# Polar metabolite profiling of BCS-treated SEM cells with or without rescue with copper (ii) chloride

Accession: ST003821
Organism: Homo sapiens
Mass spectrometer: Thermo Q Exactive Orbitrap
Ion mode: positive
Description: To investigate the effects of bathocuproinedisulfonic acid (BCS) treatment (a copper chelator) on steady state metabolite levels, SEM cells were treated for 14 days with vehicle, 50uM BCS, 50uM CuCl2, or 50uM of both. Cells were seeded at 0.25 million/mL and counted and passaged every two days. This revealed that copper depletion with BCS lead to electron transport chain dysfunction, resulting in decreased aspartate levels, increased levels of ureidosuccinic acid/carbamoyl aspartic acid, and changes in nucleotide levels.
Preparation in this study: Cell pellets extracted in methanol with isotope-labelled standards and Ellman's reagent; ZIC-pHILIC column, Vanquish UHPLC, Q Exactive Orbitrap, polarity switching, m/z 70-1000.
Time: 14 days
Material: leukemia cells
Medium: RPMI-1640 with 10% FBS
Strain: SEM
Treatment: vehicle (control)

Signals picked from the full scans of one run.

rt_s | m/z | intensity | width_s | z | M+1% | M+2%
313 | 169.085 | 2.0e5 | 15 | - | - | -
313 | 681.475 | 8.4e4 | 20 | - | - | -
314 | 175.116 | 1.6e5 | 16 | - | - | -
314 | 89.071 | 1.0e5 | 22 | - | - | -
314 | 248.160 | 9.4e4 | 25 | - | - | -
314 | 174.107 | 9.4e4 | 13 | - | - | -
316 | 201.123 | 1.3e5 | 23 | - | - | -
316 | 165.996 | 1.1e5 | 52 | - | - | -
317 | 228.243 | 1.3e5 | 25 | - | - | -
317 | 175.096 | 7.7e4 | 16 | - | - | -
317 | 316.176 | 6.8e4 | 28 | - | - | -
319 | 212.103 | 1.4e5 | 28 | - | - | -
319 | 90.547 | 9.9e4 | 25 | - | - | -
319 | 94.065 | 9.7e4 | 44 | - | - | -
319 | 238.089 | 8.9e4 | 16 | - | - | -
319 | 154.097 | 8.4e4 | 17 | - | - | -
319 | 150.000 | 8.1e4 | 16 | - | - | -
319 | 172.097 | 7.1e4 | 32 | - | - | -
319 | 90.329 | 6.2e4 | 12 | - | - | -
320 | 415.971 | 2.1e5 | 67 | - | - | -
320 | 137.071 | 1.7e5 | 23 | - | - | -
320 | 134.081 | 1.2e5 | 19 | - | - | -
320 | 293.041 | 7.4e4 | 28 | - | - | -
322 | 383.000 | 3.3e5 | 64 | - | - | -
322 | 189.196 | 9.4e4 | 22 | - | - | -
322 | 664.455 | 9.3e4 | 33 | - | - | -
322 | 144.065 | 8.9e4 | 23 | - | - | -
322 | 212.164 | 7.8e4 | 19 | - | - | -
322 | 381.169 | 7.0e4 | 12 | - | - | -
323 | 155.081 | 4.5e5 | 50 | - | - | -
323 | 111.055 | 3.1e5 | 19 | - | - | -
323 | 413.942 | 2.6e5 | 41 | - | - | -
323 | 760.953 | 1.2e5 | 50 | - | - | -
323 | 177.055 | 9.8e4 | 39 | - | - | -
323 | 271.095 | 9.8e4 | 10 | - | - | -
323 | 147.080 | 9.5e4 | 31 | - | - | -
323 | 287.221 | 9.1e4 | 20 | - | - | -
323 | 127.112 | 8.3e4 | 16 | - | - | -
323 | 186.149 | 6.4e4 | 20 | - | - | -
324 | 89.995 | 4.6e5 | 38 | - | - | -
